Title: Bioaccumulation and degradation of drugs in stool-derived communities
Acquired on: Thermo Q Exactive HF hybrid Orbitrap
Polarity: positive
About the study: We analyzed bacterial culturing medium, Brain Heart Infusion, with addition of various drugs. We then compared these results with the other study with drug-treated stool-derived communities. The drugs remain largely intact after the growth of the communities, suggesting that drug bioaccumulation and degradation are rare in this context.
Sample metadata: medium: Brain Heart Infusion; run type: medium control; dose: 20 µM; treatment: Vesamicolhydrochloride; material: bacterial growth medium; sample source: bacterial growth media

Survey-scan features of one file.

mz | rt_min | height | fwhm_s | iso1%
621.819 | 2.89 | 7.7e5 | 3 | -
187.071 | 2.89 | 7.5e5 | 3 | -
764.365 | 2.89 | 7.4e5 | 2 | -
489.230 | 2.89 | 7.2e5 | 4 | -
275.135 | 2.89 | 6.1e5 | 2 | -
370.173 | 2.89 | 5.7e5 | 2 | -
257.161 | 2.89 | 5.0e5 | 3 | -
265.195 | 2.89 | 4.7e5 | 4 | -
402.198 | 2.89 | 4.7e5 | 7 | -
597.307 | 2.89 | 4.5e5 | 5 | 61
359.156 | 2.89 | 4.4e5 | 3 | -
432.258 | 2.89 | 3.7e5 | 3 | -
163.071 | 2.90 | 3.5e6 | 2 | -
328.106 | 2.90 | 3.4e6 | 2 | 13
373.172 | 2.90 | 3.1e6 | 2 | -
178.071 | 2.90 | 2.9e6 | 3 | -
204.098 | 2.90 | 2.7e6 | 2 | -
646.662 | 2.90 | 2.6e6 | 2 | 125
74.024 | 2.90 | 2.5e6 | 2 | -
201.087 | 2.90 | 1.5e6 | 2 | -
631.276 | 2.90 | 1.5e6 | 2 | -
405.711 | 2.90 | 1.1e6 | 2 | 53
485.772 | 2.90 | 1.1e6 | 2 | -
545.256 | 2.90 | 1.0e6 | 2 | -
368.698 | 2.90 | 9.2e5 | 2 | -
406.182 | 2.90 | 8.8e5 | 2 | -
504.249 | 2.90 | 8.6e5 | 2 | -
522.268 | 2.90 | 6.7e5 | 3 | -
339.140 | 2.90 | 5.7e5 | 2 | -
323.145 | 2.90 | 5.7e5 | 4 | -
70.029 | 2.90 | 4.9e5 | 2 | -
263.635 | 2.90 | 4.9e5 | 2 | -
401.727 | 2.90 | 4.8e5 | 2 | -
729.030 | 2.90 | 4.0e5 | 2 | -
132.066 | 2.90 | 3.8e5 | 3 | -
240.098 | 2.90 | 3.8e5 | 3 | -
725.358 | 2.90 | 3.4e5 | 3 | -
310.176 | 2.91 | 4.1e6 | 2 | 17
259.140 | 2.91 | 3.1e6 | 4 | -
156.077 | 2.91 | 2.1e6 | 1 | -
220.082 | 2.91 | 2.0e6 | 2 | -
192.087 | 2.91 | 1.1e6 | 2 | -
208.082 | 2.91 | 8.9e5 | 2 | -
306.130 | 2.91 | 7.1e5 | 4 | -
389.216 | 2.91 | 6.5e5 | 2 | -
304.652 | 2.91 | 5.9e5 | 3 | -
222.097 | 2.91 | 5.9e5 | 2 | -
523.225 | 2.91 | 5.4e5 | 2 | -
581.815 | 2.91 | 4.6e5 | 2 | -
470.249 | 2.91 | 4.4e5 | 2 | -
336.691 | 2.91 | 4.3e5 | 2 | -
449.188 | 2.91 | 3.8e5 | 3 | -
350.156 | 2.91 | 3.7e5 | 2 | -
157.109 | 2.91 | 4.5e6 | 2 | 13
295.114 | 2.91 | 4.1e6 | 2 | 11
303.203 | 2.91 | 3.8e6 | 4 | -
305.146 | 2.91 | 3.8e6 | 2 | -
324.059 | 2.91 | 3.5e6 | 2 | -
282.119 | 2.91 | 3.4e6 | 2 | 10
250.092 | 2.91 | 2.1e6 | 2 | -
133.584 | 2.91 | 2.1e6 | 2 | -
403.230 | 2.91 | 1.7e6 | 4 | -
274.104 | 2.91 | 1.7e6 | 2 | -
259.093 | 2.91 | 1.5e6 | 3 | -
231.098 | 2.91 | 1.4e6 | 4 | -
561.252 | 2.91 | 1.3e6 | 2 | -
112.051 | 2.91 | 1.2e6 | 2 | -
408.209 | 2.91 | 1.0e6 | 2 | -
344.200 | 2.91 | 9.6e5 | 2 | -
432.245 | 2.91 | 8.2e5 | 8 | -
283.153 | 2.91 | 8.0e5 | 2 | -
378.151 | 2.91 | 7.7e5 | 2 | -
411.161 | 2.91 | 7.3e5 | 2 | -
264.119 | 2.91 | 7.1e5 | 2 | -
590.299 | 2.91 | 6.8e5 | 2 | -
555.205 | 2.91 | 6.6e5 | 2 | -
546.289 | 2.91 | 6.3e5 | 2 | -
317.146 | 2.91 | 6.0e5 | 2 | -
556.299 | 2.91 | 5.9e5 | 3 | 77
347.156 | 2.91 | 5.9e5 | 4 | -
388.183 | 2.91 | 5.7e5 | 2 | -
324.184 | 2.91 | 5.4e5 | 2 | -
700.327 | 2.91 | 5.1e5 | 3 | -
392.167 | 2.91 | 4.2e5 | 2 | -
197.092 | 2.91 | 3.9e5 | 2 | -
349.172 | 2.91 | 3.5e5 | 2 | -
334.125 | 2.91 | 3.3e5 | 2 | -
276.119 | 2.92 | 4.7e6 | 2 | 11
143.105 | 2.92 | 3.7e6 | 2 | -
253.130 | 2.92 | 3.6e6 | 2 | 13
136.590 | 2.92 | 2.8e6 | 2 | -
262.104 | 2.92 | 2.3e6 | 2 | -
285.204 | 2.92 | 2.1e6 | 2 | -
161.129 | 2.92 | 2.1e6 | 2 | -
646.323 | 2.92 | 1.6e6 | 2 | -
238.092 | 2.92 | 1.3e6 | 2 | -
309.129 | 2.92 | 1.0e6 | 2 | -
253.085 | 2.92 | 9.6e5 | 2 | -
313.175 | 2.92 | 9.1e5 | 2 | -
381.711 | 2.92 | 8.9e5 | 2 | -
292.103 | 2.92 | 8.4e5 | 2 | -
249.145 | 2.92 | 8.2e5 | 2 | -
323.665 | 2.92 | 7.1e5 | 2 | 58
172.108 | 2.92 | 6.7e5 | 2 | -
389.167 | 2.92 | 5.7e5 | 3 | -
353.156 | 2.92 | 5.6e5 | 2 | -
277.656 | 2.92 | 5.5e5 | 3 | -
666.997 | 2.92 | 5.5e5 | 2 | -
381.151 | 2.92 | 4.4e5 | 2 | -
414.127 | 2.92 | 3.9e5 | 2 | -
171.113 | 2.92 | 3.3e5 | 2 | -
152.057 | 2.93 | 8.2e5 | 2 | -
436.240 | 2.93 | 6.9e5 | 2 | -
435.173 | 2.93 | 6.7e5 | 2 | -
400.719 | 2.93 | 6.1e5 | 2 | -
395.204 | 2.93 | 4.9e5 | 2 | -
322.180 | 2.93 | 4.9e5 | 2 | -
342.178 | 2.93 | 4.9e5 | 3 | -
143.608 | 2.93 | 4.4e5 | 3 | -
272.172 | 2.93 | 4.4e6 | 3 | 15
364.066 | 2.93 | 3.6e6 | 2 | -
157.074 | 2.93 | 3.5e6 | 2 | -
476.199 | 2.93 | 3.4e6 | 2 | 21
446.261 | 2.93 | 3.3e6 | 2 | 27
234.109 | 2.93 | 3.2e6 | 4 | 7
361.220 | 2.93 | 1.4e6 | 3 | -
95.061 | 2.93 | 1.2e6 | 3 | -
589.310 | 2.93 | 1.1e6 | 3 | 81
404.250 | 2.93 | 9.1e5 | 4 | -
361.208 | 2.93 | 9.1e5 | 6 | -
83.061 | 2.93 | 8.7e5 | 2 | -
251.192 | 2.93 | 8.0e5 | 2 | -
93.045 | 2.93 | 7.6e5 | 2 | -
440.238 | 2.93 | 6.4e5 | 2 | -
446.736 | 2.93 | 6.2e5 | 2 | -
82.053 | 2.93 | 4.4e5 | 2 | -
445.277 | 2.93 | 4.4e5 | 3 | -
460.252 | 2.93 | 4.2e5 | 3 | -
195.123 | 2.93 | 4.1e5 | 2 | -
484.252 | 2.93 | 3.5e5 | 4 | -
675.284 | 2.94 | 1.5e6 | 2 | 40
260.172 | 2.94 | 1.3e6 | 2 | -
414.246 | 2.94 | 1.3e6 | 3 | -
261.120 | 2.94 | 1.2e6 | 2 | -
221.077 | 2.94 | 1.2e6 | 2 | -
193.082 | 2.94 | 1.1e6 | 2 | -
290.208 | 2.94 | 8.5e5 | 3 | -
265.239 | 2.94 | 6.3e5 | 5 | -
111.056 | 2.94 | 4.7e5 | 5 | -
158.093 | 2.95 | 3.7e6 | 2 | -
257.197 | 2.95 | 2.5e6 | 2 | -
400.231 | 2.95 | 1.7e6 | 2 | -
675.331 | 2.95 | 1.6e6 | 2 | -
252.135 | 2.95 | 1.5e6 | 2 | -
695.674 | 2.95 | 1.4e6 | 2 | 99
315.203 | 2.95 | 1.2e6 | 4 | -
582.302 | 2.95 | 1.2e6 | 3 | 49
275.179 | 2.95 | 7.9e5 | 2 | -
241.130 | 2.95 | 7.6e5 | 2 | -
427.231 | 2.95 | 6.5e5 | 2 | -
232.166 | 2.95 | 4.9e5 | 2 | -
457.277 | 2.95 | 2.6e6 | 2 | 35
336.140 | 2.95 | 1.7e6 | 3 | -
174.135 | 2.95 | 1.2e6 | 2 | -
181.157 | 2.95 | 9.1e5 | 3 | -
174.472 | 2.95 | 8.4e5 | 2 | -
388.231 | 2.95 | 8.2e5 | 5 | -
574.807 | 2.95 | 7.8e5 | 3 | -
734.871 | 2.95 | 7.1e5 | 3 | 92
258.187 | 2.95 | 5.7e5 | 3 | -
263.087 | 2.96 | 2.4e6 | 3 | -
372.224 | 2.96 | 2.2e6 | 2 | -
577.247 | 2.96 | 1.8e6 | 3 | -
112.087 | 2.96 | 1.7e6 | 3 | -
360.224 | 2.96 | 1.6e6 | 4 | -
147.614 | 2.96 | 1.4e6 | 2 | -
146.614 | 2.96 | 1.3e6 | 2 | -
101.108 | 2.96 | 1.1e6 | 2 | -
131.084 | 2.96 | 9.9e5 | 2 | -
175.770 | 2.96 | 9.4e5 | 2 | -
113.071 | 2.96 | 8.1e5 | 3 | -
408.234 | 2.96 | 8.1e5 | 6 | -
74.024 | 2.96 | 7.1e5 | 3 | -
108.056 | 2.96 | 6.1e5 | 3 | -
315.713 | 2.96 | 6.0e5 | 3 | -
376.228 | 2.96 | 5.3e5 | 6 | -
503.283 | 2.96 | 4.8e5 | 4 | -
261.661 | 2.96 | 4.7e5 | 4 | -
396.237 | 2.97 | 2.6e6 | 2 | 40
138.137 | 2.97 | 2.6e6 | 2 | -
293.218 | 2.97 | 2.4e6 | 2 | -
317.193 | 2.97 | 1.8e6 | 3 | -
112.076 | 2.97 | 1.2e6 | 2 | -
322.708 | 2.97 | 1.2e6 | 4 | 50
438.736 | 2.97 | 1.1e6 | 3 | -
102.092 | 2.97 | 1.0e6 | 3 | -
371.663 | 2.97 | 7.3e5 | 2 | -
301.187 | 2.97 | 6.4e5 | 3 | -
154.157 | 2.97 | 5.2e5 | 2 | -
430.241 | 2.97 | 4.2e6 | 2 | -
257.234 | 2.97 | 4.2e6 | 2 | -
213.098 | 2.97 | 3.1e6 | 4 | -
490.215 | 2.97 | 3.0e6 | 2 | 24
70.066 | 2.97 | 1.5e6 | 4 | -
313.187 | 2.97 | 1.3e6 | 2 | -
611.305 | 2.97 | 1.0e6 | 3 | 58
669.352 | 2.97 | 9.3e5 | 3 | 127
191.066 | 2.97 | 8.5e5 | 2 | -
390.235 | 2.97 | 6.9e5 | 3 | -
207.627 | 2.97 | 6.7e5 | 4 | -
431.261 | 2.97 | 6.2e5 | 5 | -
311.863 | 2.97 | 5.7e5 | 2 | -
220.093 | 2.97 | 5.5e5 | 2 | -
99.092 | 2.97 | 5.5e5 | 3 | -
475.288 | 2.97 | 5.2e5 | 7 | -
61.538 | 2.97 | 5.1e5 | 2 | -
327.008 | 2.97 | 4.1e5 | 8 | -
289.187 | 2.98 | 3.4e6 | 2 | -
247.658 | 2.98 | 3.1e6 | 3 | -
494.309 | 2.98 | 3.1e6 | 2 | 21
391.201 | 2.98 | 2.2e6 | 2 | 23
231.623 | 2.98 | 1.4e6 | 2 | -
533.275 | 2.98 | 1.4e6 | 2 | -
477.752 | 2.98 | 9.9e5 | 2 | 50
257.179 | 2.98 | 8.2e5 | 3 | -
493.178 | 2.98 | 7.9e5 | 2 | -
213.135 | 2.98 | 6.6e5 | 2 | -
201.124 | 2.98 | 5.2e5 | 2 | -
82.066 | 2.98 | 5.1e5 | 3 | -
416.250 | 2.98 | 4.3e5 | 2 | -
391.146 | 2.99 | 2.6e6 | 2 | -
257.125 | 2.99 | 2.5e6 | 4 | -
262.104 | 2.99 | 1.9e6 | 3 | -
285.120 | 2.99 | 1.6e6 | 2 | -
657.329 | 2.99 | 1.4e6 | 2 | 71
447.257 | 2.99 | 1.2e6 | 2 | -
411.217 | 2.99 | 1.1e6 | 2 | -
347.204 | 2.99 | 1.1e6 | 2 | -
558.325 | 2.99 | 1.1e6 | 2 | -
260.053 | 2.99 | 1.0e6 | 2 | -
120.607 | 2.99 | 7.8e5 | 2 | -
267.157 | 2.99 | 7.6e5 | 2 | -
219.147 | 2.99 | 7.4e5 | 2 | -
64.033 | 2.99 | 6.7e5 | 2 | -
425.262 | 2.99 | 5.9e5 | 2 | -
461.272 | 2.99 | 5.7e5 | 3 | -
329.194 | 2.99 | 4.8e5 | 4 | -
358.209 | 2.99 | 4.6e5 | 2 | -
258.175 | 2.99 | 4.6e5 | 2 | -
287.148 | 2.99 | 3.8e5 | 2 | -
321.141 | 2.99 | 3.6e6 | 2 | 11
319.198 | 2.99 | 2.9e6 | 3 | -
318.130 | 2.99 | 2.1e6 | 3 | -
522.765 | 2.99 | 1.5e6 | 2 | 70
219.134 | 2.99 | 1.4e6 | 2 | -
314.146 | 2.99 | 1.1e6 | 3 | -
226.082 | 2.99 | 8.2e5 | 2 | -
534.252 | 2.99 | 8.0e5 | 2 | -
695.343 | 2.99 | 7.4e5 | 3 | -
249.072 | 2.99 | 6.8e5 | 2 | -
298.182 | 2.99 | 4.9e5 | 2 | -
549.248 | 2.99 | 4.5e5 | 3 | -
459.330 | 2.99 | 4.3e5 | 3 | -
344.722 | 2.99 | 4.3e5 | 3 | -
377.215 | 2.99 | 3.9e5 | 2 | -
548.293 | 2.99 | 3.8e5 | 2 | -
208.653 | 3.00 | 3.3e6 | 3 | 25
347.193 | 3.00 | 3.1e6 | 3 | 20
251.167 | 3.00 | 1.9e6 | 3 | -
375.199 | 3.00 | 1.6e6 | 2 | -
222.656 | 3.00 | 1.5e6 | 4 | -
473.273 | 3.00 | 1.4e6 | 2 | -
221.077 | 3.00 | 1.2e6 | 2 | -
416.226 | 3.00 | 1.1e6 | 3 | -
662.319 | 3.00 | 1.0e6 | 2 | 126
578.797 | 3.00 | 1.0e6 | 2 | 64
233.125 | 3.00 | 8.0e5 | 3 | -
406.158 | 3.00 | 6.5e5 | 3 | -
291.174 | 3.00 | 5.9e5 | 2 | -
458.237 | 3.00 | 5.8e5 | 3 | -
225.645 | 3.00 | 5.3e5 | 3 | -
376.146 | 3.00 | 5.1e5 | 3 | -
418.230 | 3.00 | 5.0e5 | 2 | -
80.050 | 3.00 | 4.2e5 | 5 | -
457.775 | 3.00 | 3.9e5 | 3 | -
285.690 | 3.00 | 3.5e5 | 3 | -
270.120 | 3.01 | 3.2e6 | 3 | 9
266.179 | 3.01 | 2.8e6 | 2 | 21
333.188 | 3.01 | 2.0e6 | 3 | -
319.162 | 3.01 | 2.0e6 | 3 | -
294.148 | 3.01 | 1.7e6 | 3 | -
388.292 | 3.01 | 1.5e6 | 4 | 21
194.650 | 3.01 | 1.5e6 | 4 | 23
416.298 | 3.01 | 1.2e6 | 4 | -
523.753 | 3.01 | 1.1e6 | 3 | 50
489.267 | 3.01 | 9.8e5 | 3 | -
230.168 | 3.01 | 8.5e5 | 2 | -
244.172 | 3.01 | 8.1e5 | 3 | -
322.155 | 3.01 | 6.8e5 | 2 | -
429.246 | 3.01 | 6.4e5 | 3 | -
436.728 | 3.01 | 5.7e5 | 2 | -
287.244 | 3.01 | 5.3e5 | 3 | -
445.314 | 3.01 | 4.8e5 | 4 | -
459.256 | 3.01 | 4.3e5 | 3 | -
342.141 | 3.01 | 4.2e5 | 3 | -
256.645 | 3.01 | 4.2e5 | 4 | -
327.682 | 3.01 | 4.6e6 | 3 | 31
338.513 | 3.01 | 2.1e6 | 3 | 53
649.820 | 3.01 | 1.7e6 | 3 | 70
467.741 | 3.01 | 1.2e6 | 3 | 50
215.648 | 3.01 | 1.1e6 | 3 | -
346.209 | 3.01 | 1.0e6 | 4 | -
163.108 | 3.01 | 9.3e5 | 3 | -
654.358 | 3.01 | 7.9e5 | 2 | -
409.735 | 3.01 | 7.8e5 | 3 | 30
237.176 | 3.01 | 7.7e5 | 2 | -
473.345 | 3.01 | 7.5e5 | 3 | -
374.215 | 3.01 | 6.5e5 | 5 | -
349.207 | 3.01 | 6.1e5 | 3 | -
279.677 | 3.01 | 5.3e5 | 4 | -
287.177 | 3.01 | 5.2e5 | 3 | -
418.205 | 3.01 | 4.5e5 | 4 | -
315.688 | 3.01 | 4.3e5 | 3 | -
323.200 | 3.01 | 3.8e5 | 3 | -
377.131 | 3.02 | 3.7e6 | 2 | 15
387.713 | 3.02 | 2.4e6 | 3 | 46
199.132 | 3.02 | 2.0e6 | 3 | 17
361.183 | 3.02 | 1.7e6 | 3 | -
205.119 | 3.02 | 1.7e6 | 3 | -
551.232 | 3.02 | 1.3e6 | 2 | 21
277.151 | 3.02 | 1.3e6 | 3 | -
377.203 | 3.02 | 1.0e6 | 3 | -
414.217 | 3.02 | 8.1e5 | 3 | 36
273.174 | 3.02 | 6.5e5 | 3 | -
405.210 | 3.02 | 6.2e5 | 3 | -
244.124 | 3.02 | 6.0e5 | 2 | -
252.169 | 3.02 | 6.0e5 | 4 | -
321.209 | 3.02 | 5.1e5 | 3 | -
298.685 | 3.02 | 4.8e5 | 3 | -
258.679 | 3.02 | 4.6e5 | 3 | -
287.673 | 3.02 | 4.4e5 | 2 | -
301.685 | 3.02 | 4.3e5 | 5 | -
294.690 | 3.02 | 4.2e5 | 2 | -
287.681 | 3.02 | 4.1e5 | 4 | -
803.377 | 3.02 | 3.9e5 | 2 | -
448.240 | 3.02 | 3.7e5 | 4 | -
489.225 | 3.02 | 3.4e5 | 3 | -
591.294 | 3.03 | 4.1e6 | 3 | 60
289.162 | 3.03 | 3.4e6 | 3 | 13
325.148 | 3.03 | 1.4e6 | 2 | 33
201.645 | 3.03 | 1.4e6 | 3 | 19
335.193 | 3.03 | 1.3e6 | 3 | 17
271.104 | 3.03 | 1.3e6 | 3 | -
404.227 | 3.03 | 1.2e6 | 3 | -
376.219 | 3.03 | 1.1e6 | 4 | -
213.208 | 3.03 | 1.0e6 | 4 | -
526.773 | 3.03 | 9.9e5 | 3 | 52
332.193 | 3.03 | 9.5e5 | 3 | -
402.283 | 3.03 | 8.2e5 | 3 | -
252.163 | 3.03 | 8.1e5 | 3 | 24
360.199 | 3.03 | 7.8e5 | 4 | -
383.240 | 3.03 | 7.0e5 | 3 | -
618.310 | 3.03 | 6.6e5 | 3 | -
363.199 | 3.03 | 5.8e5 | 3 | -
238.155 | 3.03 | 4.7e5 | 3 | -
290.146 | 3.03 | 3.4e6 | 3 | -
374.277 | 3.03 | 1.4e6 | 3 | 16
187.642 | 3.03 | 1.1e6 | 3 | 16
391.194 | 3.03 | 6.6e5 | 3 | -
489.115 | 3.03 | 6.6e5 | 2 | -
307.206 | 3.03 | 4.9e5 | 3 | -
272.682 | 3.03 | 4.5e5 | 5 | -
434.223 | 3.03 | 4.4e5 | 2 | -
286.685 | 3.03 | 4.3e5 | 3 | -
366.213 | 3.03 | 4.2e5 | 2 | -
408.210 | 3.03 | 4.2e5 | 5 | -
369.735 | 3.03 | 3.4e5 | 2 | -
292.164 | 3.03 | 3.3e5 | 3 | -
404.214 | 3.04 | 4.3e6 | 2 | 16
517.335 | 3.04 | 3.5e6 | 2 | 21
518.266 | 3.04 | 2.3e6 | 2 | 57
362.204 | 3.04 | 2.0e6 | 3 | -
146.165 | 3.04 | 1.6e6 | 3 | -
363.188 | 3.04 | 1.5e6 | 3 | -
295.150 | 3.04 | 1.2e6 | 4 | -
380.203 | 3.04 | 1.2e6 | 3 | 19
237.164 | 3.04 | 9.0e5 | 4 | -
432.220 | 3.04 | 7.9e5 | 3 | -
319.173 | 3.04 | 5.6e5 | 3 | -
623.216 | 3.04 | 5.2e5 | 3 | -
419.213 | 3.04 | 4.7e5 | 2 | 44
390.210 | 3.04 | 3.9e5 | 3 | -
433.241 | 3.04 | 3.6e5 | 3 | -
351.717 | 3.04 | 3.5e5 | 2 | -
266.166 | 3.05 | 1.3e6 | 3 | 29
173.134 | 3.05 | 9.1e5 | 2 | -
391.182 | 3.05 | 6.7e5 | 3 | -
515.264 | 3.05 | 5.4e5 | 3 | 62
476.711 | 3.05 | 5.3e5 | 2 | -
410.214 | 3.05 | 5.1e5 | 3 | -
